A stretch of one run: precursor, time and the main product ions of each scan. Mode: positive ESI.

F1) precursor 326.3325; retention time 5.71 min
88.045:35 102.063:30 256.250:527 257.252:82 326.332:999

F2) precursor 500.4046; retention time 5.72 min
414.329:748 415.332:209 416.335:31 500.405:999

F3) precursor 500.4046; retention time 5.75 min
414.328:733 415.332:215 416.335:32 500.404:999

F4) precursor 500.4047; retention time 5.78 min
414.329:749 415.332:222 416.335:31 500.405:999

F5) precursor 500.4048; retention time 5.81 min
414.329:721 415.332:213 500.405:999

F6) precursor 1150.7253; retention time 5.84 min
500.405:255 501.408:93 556.434:65 592.410:45 673.301:999 674.304:412 675.306:102

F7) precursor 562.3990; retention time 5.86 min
440.345:373 441.349:109 503.241:44 504.247:44 526.421:999 527.424:351 528.428:57 535.271:48

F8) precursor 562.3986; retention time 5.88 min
440.345:392 441.349:124 526.421:999 527.424:360 528.426:59

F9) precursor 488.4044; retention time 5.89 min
164.086:44 402.328:773 403.332:193 488.405:999

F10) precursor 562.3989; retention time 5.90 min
440.345:394 441.349:117 526.421:999 527.424:336 528.428:55

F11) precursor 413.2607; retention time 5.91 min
81.037:27 95.056:45 105.040:40 107.057:40 121.073:50 131.060:25 133.076:28 145.079:37 159.095:40 170.983:78 171.095:31 188.997:212 196.102:29 197.113:44 301.129:533 302.135:96 384.359:24 413.260:999

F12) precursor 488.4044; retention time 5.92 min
95.057:39 162.069:115 164.085:68 277.033:47 402.328:923 403.330:189 488.404:999

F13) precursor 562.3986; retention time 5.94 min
440.345:439 441.347:123 504.249:45 526.420:999 527.424:360 528.426:63 559.451:45

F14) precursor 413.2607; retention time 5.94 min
105.041:70 107.057:36 109.073:47 119.056:42 123.014:35 133.076:33 157.079:48 159.093:63 163.125:34 170.985:91 188.997:190 189.997:35 197.114:48 212.138:48 279.201:32 301.130:714 302.133:120 413.260:999

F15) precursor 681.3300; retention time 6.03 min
165.107:83 479.241:130 480.242:82 552.267:86 579.301:94 589.283:88 593.313:162 594.317:999 595.322:415 596.330:107 603.300:79 621.309:103 647.320:78 649.297:161 650.307:95 663.316:129 664.317:114 681.326:596

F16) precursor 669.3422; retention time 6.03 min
203.098:150 389.186:43 425.165:127 436.182:84 497.297:80 533.273:999 534.278:302 535.272:306 536.276:80 569.251:78 571.250:53 605.357:50

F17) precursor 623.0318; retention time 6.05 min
289.932:48 291.927:42 331.944:100 351.951:67 393.964:167 413.971:110 415.966:113 455.983:146 457.979:52 475.990:167 477.985:296 478.985:36 540.004:773 541.006:96 558.016:254 623.031:999

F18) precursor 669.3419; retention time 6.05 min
203.098:172 425.164:126 436.181:72 497.297:67 533.273:999 534.276:310 535.271:300 536.273:68 569.250:57 571.248:45 605.355:47

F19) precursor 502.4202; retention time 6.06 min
164.086:32 277.032:44 414.327:57 416.345:682 417.348:217 468.376:28 500.403:80 502.420:999

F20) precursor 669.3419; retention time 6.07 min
203.098:160 353.140:42 389.186:41 425.165:137 436.182:69 497.296:64 533.273:999 534.277:295 535.272:315 536.273:61 569.250:67 605.357:46

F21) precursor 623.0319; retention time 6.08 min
289.934:42 331.945:95 351.952:63 393.964:162 413.971:114 415.967:98 455.985:156 457.979:47 475.990:172 477.986:301 478.984:39 540.004:765 541.007:92 558.015:252 623.032:999

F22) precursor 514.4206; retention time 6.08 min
193.177:39 428.345:659 429.348:181 480.377:957 481.382:227 482.393:57 514.421:999

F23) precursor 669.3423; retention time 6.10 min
203.098:162 389.187:41 425.165:123 436.181:74 497.296:70 533.273:999 534.277:312 535.272:313 536.274:71 569.251:64 571.247:40 605.358:53

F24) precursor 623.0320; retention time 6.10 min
269.925:35 289.931:56 331.945:82 351.952:65 353.948:42 393.964:171 413.972:111 415.968:105 455.984:128 457.979:58 475.990:165 477.986:308 478.985:36 540.004:817 541.007:90 558.015:269 623.032:999

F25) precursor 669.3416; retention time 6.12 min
203.098:167 389.186:42 425.165:126 427.162:42 436.182:76 497.295:70 533.273:999 534.277:322 535.271:337 536.276:70 569.252:64 574.289:62 605.358:44 634.311:64

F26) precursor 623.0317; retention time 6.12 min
289.931:58 290.915:35 331.945:101 351.950:63 353.946:39 393.965:174 413.970:106 415.967:106 455.983:157 457.980:39 475.990:187 477.986:302 478.984:39 540.005:818 541.006:96 558.016:253 623.032:999

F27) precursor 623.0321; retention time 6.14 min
269.924:48 289.932:65 290.916:46 291.928:44 331.945:107 351.952:87 353.949:43 393.964:225 413.970:121 415.967:123 455.983:166 457.980:63 475.989:206 477.986:328 540.004:853 541.006:101 558.015:284 623.031:999

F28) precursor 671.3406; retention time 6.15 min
203.098:182 283.252:91 311.286:89 425.164:110 436.182:89 438.178:41 497.298:88 533.274:999 534.276:345 535.272:265 536.273:113 569.252:55 571.248:41 576.296:53 605.359:58 636.316:70 669.355:43 669.449:70

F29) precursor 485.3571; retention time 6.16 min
121.073:29 123.017:16 147.058:16 162.069:291 163.074:19 164.086:82 165.088:16 201.038:25 208.040:25 222.133:16 277.036:40 277.238:20 278.043:16 426.333:59 427.336:19 483.249:17 483.335:27 485.357:999

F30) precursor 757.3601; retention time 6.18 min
233.112:145 309.230:41 433.112:67 435.111:40 444.126:92 571.231:999 572.233:318 573.227:607 574.231:150 575.229:68 757.358:62

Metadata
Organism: Moorena bouillonii
MS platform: impact HD
Extract: dichloromethane-methanol (2:1)
Latitude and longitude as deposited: 13.44 N, 144.64 E
Material: cyanobacterial biomass
Setting: Guam
Shrimp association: nonshrimp
Project: Moorena bouillonii extracts
Accession: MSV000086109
